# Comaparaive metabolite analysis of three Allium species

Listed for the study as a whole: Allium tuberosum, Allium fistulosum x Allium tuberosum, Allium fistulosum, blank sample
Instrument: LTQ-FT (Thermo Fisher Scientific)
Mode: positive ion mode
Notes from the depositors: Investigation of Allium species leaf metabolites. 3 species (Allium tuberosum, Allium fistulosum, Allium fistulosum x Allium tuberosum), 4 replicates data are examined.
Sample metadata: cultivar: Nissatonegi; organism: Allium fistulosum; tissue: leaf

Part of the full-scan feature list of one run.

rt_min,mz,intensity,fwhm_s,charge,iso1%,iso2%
53.93,540.605,1.3e4,7,-,-,-
53.93,812.427,1.1e4,10,-,-,-
53.95,378.040,4.6e4,24,-,-,-
53.95,1126.696,3.9e4,75,-,-,-
53.95,280.249,2.0e4,69,-,-,-
53.95,853.253,1.7e4,19,-,-,-
53.95,931.228,1.6e4,53,-,-,-
53.95,630.181,1.5e4,16,-,-,-
53.98,470.359,2.7e4,120,-,-,-
53.98,1140.701,1.4e4,49,-,-,-
53.98,469.348,1.2e4,18,-,-,-
53.98,776.254,1.1e4,49,-,-,-
53.98,650.126,1.1e4,18,-,-,-
53.98,1272.692,1.1e4,49,-,-,-
54.01,871.187,3.3e4,73,1,62,-
54.01,1012.281,1.9e4,34,-,-,-
54.01,816.219,1.6e4,71,-,-,-
54.01,966.252,1.5e4,10,-,-,-
54.01,271.188,1.4e4,21,-,-,-
54.01,1226.660,1.1e4,13,-,-,-
54.01,1021.191,1.0e4,16,-,-,-
54.04,1124.651,7.2e4,383,-,-,-
54.04,1253.540,1.5e4,10,-,-,-
54.06,1012.313,7.6e4,127,1,88,-
54.06,998.296,7.5e4,260,1,91,75
54.06,864.273,7.2e4,127,1,62,-
54.06,965.303,3.6e4,73,-,-,-
54.06,1087.333,2.5e4,93,1,87,-
54.06,982.625,1.9e4,22,-,-,-
54.06,1132.747,1.7e4,45,-,-,-
54.06,864.250,1.4e4,56,-,-,-
54.06,1014.279,1.2e4,20,-,-,-
54.06,929.267,1.0e4,28,-,-,-
54.09,996.668,3.1e4,20,-,-,-
54.09,1074.315,2.2e4,135,-,-,-
54.09,850.235,2.0e4,23,-,-,-
54.09,694.500,2.0e4,65,-,-,-
54.09,803.572,1.8e4,23,-,-,-
54.09,1023.224,1.8e4,30,-,-,-
54.09,816.990,1.7e4,51,-,-,-
54.09,1094.248,1.6e4,73,-,-,-
54.09,611.160,1.4e4,52,-,-,-
54.09,1013.282,1.1e4,86,-,-,-
54.12,282.279,5.2e4,7,-,-,-
54.12,641.517,4.4e4,22,-,-,-
54.12,1273.745,3.7e4,70,-,-,-
54.12,1004.253,3.0e4,69,-,-,-
54.12,988.613,2.0e4,18,-,-,-
54.12,702.230,1.9e4,8,-,-,-
54.12,965.626,1.6e4,12,-,-,-
54.12,595.157,1.4e4,41,-,-,-
54.12,899.640,1.4e4,13,-,-,-
54.14,1015.310,2.7e4,78,-,-,-
54.14,502.289,2.1e4,10,-,-,-
54.14,1148.336,1.2e4,24,-,-,-
54.17,1293.235,1.9e4,20,-,-,-
54.20,308.001,4.6e4,55,-,-,-
54.20,1123.719,4.2e4,20,-,-,-
54.20,1038.492,3.6e4,72,-,-,-
54.20,642.201,2.4e4,47,-,-,-
54.20,997.673,1.5e4,17,-,-,-
54.20,1274.749,1.4e4,28,-,-,-
54.20,818.987,1.4e4,15,-,-,-
54.23,851.257,5.0e4,129,-,-,-
54.23,946.207,4.5e4,70,-,-,-
54.23,1014.311,4.3e4,75,-,-,-
54.23,987.609,2.4e4,27,-,-,-
54.23,1139.698,1.7e4,46,-,-,-
54.23,1271.689,1.5e4,70,-,-,-
54.23,1133.752,1.3e4,24,-,-,-
54.23,793.250,1.3e4,52,-,-,-
54.23,704.199,1.2e4,12,-,-,-
54.26,1003.252,3.1e4,73,-,-,-
54.26,811.406,2.0e4,85,-,-,-
54.26,792.447,1.4e4,44,-,-,-
54.26,378.022,1.1e4,167,-,-,-
54.26,966.258,1.0e4,43,-,-,-
54.29,1039.323,2.3e4,76,1,89,-
54.32,1272.742,8.2e4,70,-,-,-
54.32,945.207,6.9e4,72,-,-,-
54.32,309.998,4.2e4,24,-,-,-
54.32,947.204,4.2e4,75,-,-,-
54.32,814.992,1.7e4,42,-,-,-
54.32,918.622,1.5e4,12,-,-,-
54.32,311.996,1.3e4,7,-,-,-
54.32,632.191,1.1e4,25,-,-,-
54.32,1272.788,1.0e4,18,-,-,-
54.34,897.633,5.8e4,228,-,-,-
54.34,929.232,3.1e4,72,1,65,-
54.34,1119.736,1.9e4,59,-,-,-
54.34,998.267,1.6e4,40,-,-,-
54.34,627.381,1.4e4,32,-,-,-
54.34,1103.713,1.2e4,17,-,-,-
54.37,1019.226,4.1e4,72,-,-,-
54.37,721.511,2.3e4,49,-,-,-
54.37,628.219,2.0e4,14,-,-,-
54.37,701.401,1.4e4,33,-,-,-
54.40,381.037,3.5e4,32,-,-,-
54.40,382.030,3.2e4,86,-,-,-
54.40,855.212,1.7e4,25,1,56,-
54.40,642.235,1.1e4,18,-,-,-
54.43,469.356,7.6e4,124,-,-,-
54.43,1021.224,3.5e4,73,1,62,-
54.43,948.205,2.6e4,34,1,66,-
54.43,1101.668,1.3e4,47,-,-,-
54.43,719.231,1.3e4,42,-,-,-
54.43,394.368,1.2e4,24,-,-,-
54.43,611.279,1.2e4,17,-,-,-
54.46,1005.250,1.8e4,72,1,69,-
54.46,873.185,1.7e4,50,-,-,-
54.46,797.403,1.7e4,47,-,-,-
54.46,1041.322,1.5e4,75,-,-,-
54.46,1146.337,1.3e4,13,1,97,-
54.48,1086.333,2.5e4,86,-,-,-
54.48,967.302,2.1e4,70,-,-,-
54.48,1111.638,2.0e4,18,-,-,-
54.48,1095.245,1.7e4,59,1,65,-
54.48,799.163,1.4e4,18,-,-,-
54.51,1020.226,3.3e4,73,-,-,-
54.51,1077.272,1.3e4,25,-,-,-
54.54,599.423,7.8e4,20,-,-,-
54.54,1209.710,3.3e4,18,-,-,-
54.54,380.029,2.8e4,22,-,-,-
54.54,645.209,2.1e4,32,-,-,-
54.57,600.404,5.9e4,20,1,24,-
54.57,1110.636,2.4e4,22,2,135,-
54.57,1041.493,2.0e4,70,-,-,-
54.57,594.159,1.7e4,37,-,-,-
54.57,892.238,1.6e4,32,-,-,-
54.57,942.289,1.5e4,125,-,-,-
54.57,609.314,1.5e4,25,-,-,-
54.57,583.406,1.3e4,22,-,-,-
54.57,810.454,1.1e4,64,-,-,-
54.60,601.428,5.4e4,17,1,36,-
54.60,616.410,2.8e4,26,-,-,-
54.62,1210.714,2.4e4,17,-,-,-
54.62,565.407,2.3e4,15,1,49,-
54.62,615.395,1.3e4,36,-,-,-
54.62,704.200,1.1e4,30,-,-,-
54.62,469.348,1.1e4,20,-,-,-
54.65,271.188,1.1e4,18,-,-,-
54.68,938.267,1.3e4,35,-,-,-
54.68,951.288,1.2e4,18,-,-,-
54.71,850.258,7.8e4,131,-,-,-
54.71,852.253,3.9e4,104,-,-,-
54.71,309.998,3.7e4,12,-,-,-
54.71,642.201,2.3e4,42,-,-,-
54.71,1002.294,1.7e4,40,-,-,-
54.71,1103.711,1.4e4,11,-,-,-
54.71,644.220,1.3e4,74,-,-,-
54.71,1160.353,1.2e4,27,-,-,-
54.74,866.268,3.3e4,76,-,-,-
54.74,941.290,3.2e4,73,-,-,-
54.74,1072.316,2.5e4,76,-,-,-
54.74,630.183,2.2e4,57,-,-,-
54.74,925.252,1.7e4,54,-,-,-
54.74,669.177,1.3e4,18,-,-,-
54.74,612.211,1.3e4,25,-,-,-
54.74,813.518,1.2e4,11,-,-,-
54.77,628.186,5.0e4,91,-,-,-
54.77,773.525,2.0e4,14,-,-,-
54.77,1012.283,1.3e4,26,-,-,-
54.80,808.563,2.0e4,19,-,-,-
54.80,1274.750,1.2e4,27,-,-,-
54.83,644.209,4.4e4,84,-,-,-
54.83,642.225,1.8e4,63,-,-,-
54.83,701.401,1.5e4,11,-,-,-
54.83,999.267,1.5e4,40,-,-,-
54.83,1255.543,1.1e4,20,-,-,-
54.86,649.127,4.1e4,75,1,38,-
54.89,891.284,1.5e4,20,-,-,-
54.89,1139.698,1.3e4,23,-,-,-
54.92,926.274,7.1e4,293,-,-,-
54.92,797.167,3.7e4,54,-,-,-
54.92,629.184,2.4e4,9,-,-,-
54.92,1073.317,2.4e4,117,-,-,-
54.92,1253.542,2.3e4,71,-,-,-
54.92,1039.496,2.1e4,70,-,-,-
54.92,766.550,1.9e4,9,-,-,-
54.92,928.272,1.8e4,40,-,-,-
54.95,633.153,1.4e4,11,-,-,-
55.02,1495.666,1.4e4,17,-,-,-
55.04,609.240,4.5e4,9,-,-,-
55.04,376.028,3.6e4,11,-,-,-
55.04,359.749,2.2e4,15,-,-,-
55.04,852.394,2.0e4,12,-,-,-
55.04,380.022,1.7e4,10,-,-,-
55.07,378.029,8.2e4,12,-,-,-
55.07,843.458,4.1e4,17,-,-,-
55.07,1080.223,3.1e4,26,-,-,-
55.09,540.605,6.7e4,14,-,-,-
55.09,378.025,2.9e4,11,-,-,-
55.09,1115.021,1.9e4,23,-,-,-
55.09,608.269,1.0e4,20,-,-,-
55.12,610.295,8.5e4,13,-,-,-
55.12,811.344,1.5e4,7,-,-,-
55.12,553.589,1.3e4,12,-,-,-
55.14,1081.224,5.1e4,12,-,-,-
55.14,269.812,2.1e4,9,-,-,-
55.17,1080.557,6.2e4,15,1,27,-
55.17,820.156,2.1e4,19,2,51,-
55.17,811.457,1.8e4,13,-,-,-
55.17,844.460,1.8e4,16,-,-,-
55.17,571.330,1.8e4,48,-,-,-
55.17,811.942,1.3e4,16,-,-,-
55.19,480.984,7.3e4,20,-,-,-
55.19,482.982,3.5e4,19,-,-,-
55.22,309.004,7.2e4,14,-,-,-
55.22,609.230,1.3e4,14,-,-,-
55.22,579.272,1.2e4,68,-,-,-
55.24,478.987,5.5e4,17,1,23,-
55.26,1102.669,1.6e4,32,-,-,-
55.26,311.989,1.1e4,7,-,-,-
55.29,309.991,2.3e4,35,-,-,-
55.29,818.938,1.1e4,29,-,-,-
55.31,311.001,7.0e4,19,-,-,-
55.31,481.988,1.7e4,19,-,-,-
55.31,484.980,1.2e4,12,-,-,-
55.31,814.942,1.1e4,22,-,-,-
55.34,813.997,3.2e4,29,-,-,-
55.34,819.003,1.6e4,23,-,-,-
55.34,817.974,1.4e4,33,-,-,-
55.36,307.994,2.9e4,25,-,-,-
55.36,817.004,1.9e4,19,-,-,-
55.36,819.972,1.1e4,16,-,-,-
55.38,267.951,4.6e4,12,-,-,-
55.38,553.930,2.2e4,12,-,-,-
55.41,819.988,6.2e4,25,-,-,-
55.41,820.982,5.6e4,39,1,43,-
55.41,816.940,1.8e4,16,-,-,-
55.41,534.938,1.7e4,16,-,-,-
55.41,553.271,1.3e4,6,-,-,-
55.41,810.280,1.2e4,10,-,-,-
55.43,308.005,4.4e4,13,-,-,-
55.48,265.954,6.4e4,19,-,-,-
55.48,313.992,2.5e4,29,-,-,-
55.48,818.969,1.9e4,32,-,-,-
55.48,1119.735,1.2e4,15,-,-,-
55.53,1104.708,1.7e4,9,-,-,-
55.53,626.346,1.7e4,38,-,-,-
55.53,815.008,1.3e4,32,-,-,-
55.58,311.002,8.6e4,16,-,-,-
55.58,312.999,2.6e4,9,-,-,-
55.58,810.294,1.2e4,16,-,-,-
55.60,310.002,5.2e4,6,-,-,-
55.60,310.005,1.7e4,7,-,-,-
55.68,378.037,5.6e4,12,-,-,-
55.70,820.406,1.3e4,28,-,-,-
55.70,611.299,1.3e4,22,-,-,-
55.73,380.033,3.2e4,19,-,-,-
55.73,609.313,3.0e4,26,-,-,-
55.73,1220.572,1.5e4,12,-,-,-
55.73,1254.542,1.3e4,16,-,-,-
55.75,265.954,7.5e4,13,-,-,-
55.75,811.377,4.2e4,45,-,-,-
55.75,553.932,2.3e4,22,-,-,-
55.75,534.939,2.2e4,13,-,-,-
55.75,541.276,1.8e4,12,-,-,-
55.75,808.408,1.5e4,10,-,-,-
55.75,810.982,1.4e4,7,-,-,-
55.75,1101.771,1.0e4,19,-,-,-
55.77,309.986,1.2e4,50,-,-,-
55.77,811.887,1.1e4,17,-,-,-
55.80,267.952,6.7e4,9,-,-,-
55.80,313.992,2.7e4,17,-,-,-
55.82,1119.732,1.2e4,7,-,-,-
55.87,829.374,2.1e4,64,-,-,-
55.92,1104.713,1.1e4,13,-,-,-
55.94,379.039,1.5e4,38,-,-,-
55.97,829.876,1.8e4,55,-,-,-
55.97,1186.658,1.2e4,13,-,-,-
55.97,810.976,1.2e4,32,-,-,-
55.99,307.993,2.1e4,20,-,-,-
55.99,480.985,1.8e4,28,-,-,-
56.07,376.039,8.5e4,6,-,-,-
56.07,236.184,5.5e4,22,-,-,-
56.07,1254.542,1.3e4,51,1,67,-
56.09,814.974,1.7e4,19,-,-,-
56.09,821.410,1.5e4,6,-,-,-
56.09,1134.032,1.4e4,10,-,-,-
56.11,609.230,1.2e4,42,-,-,-
56.16,309.993,3.9e4,22,-,-,-
56.16,379.039,1.6e4,6,-,-,-
56.19,265.954,7.2e4,34,-,-,-
56.19,313.992,2.5e4,17,-,-,-
56.19,820.157,1.2e4,22,-,-,-
56.21,267.952,5.4e4,12,-,-,-
56.24,812.977,1.1e4,63,-,-,-
56.26,307.993,1.7e4,16,-,-,-
56.26,822.403,1.0e4,35,-,-,-
56.28,1217.603,1.1e4,32,-,-,-
56.31,609.220,1.2e4,38,-,-,-
56.33,1220.570,1.0e4,22,-,-,-
56.43,311.002,7.5e4,13,-,-,-
56.43,267.952,5.8e4,7,-,-,-
56.43,236.184,4.8e4,12,-,-,-
56.45,609.313,2.3e4,20,-,-,-
56.45,415.198,1.5e4,26,-,-,-
56.53,309.004,6.3e4,12,-,-,-
56.62,534.938,1.9e4,23,-,-,-
56.62,480.984,1.3e4,10,-,-,-
56.65,265.955,6.9e4,12,-,-,-
56.65,309.994,5.8e4,23,1,12,-
56.72,820.155,1.2e4,9,-,-,-
56.75,821.411,1.5e4,12,-,-,-
56.80,311.001,7.0e4,13,-,-,-
56.82,313.992,2.6e4,31,-,-,-
56.89,818.966,1.3e4,9,-,-,-
56.92,309.004,7.6e4,6,-,-,-
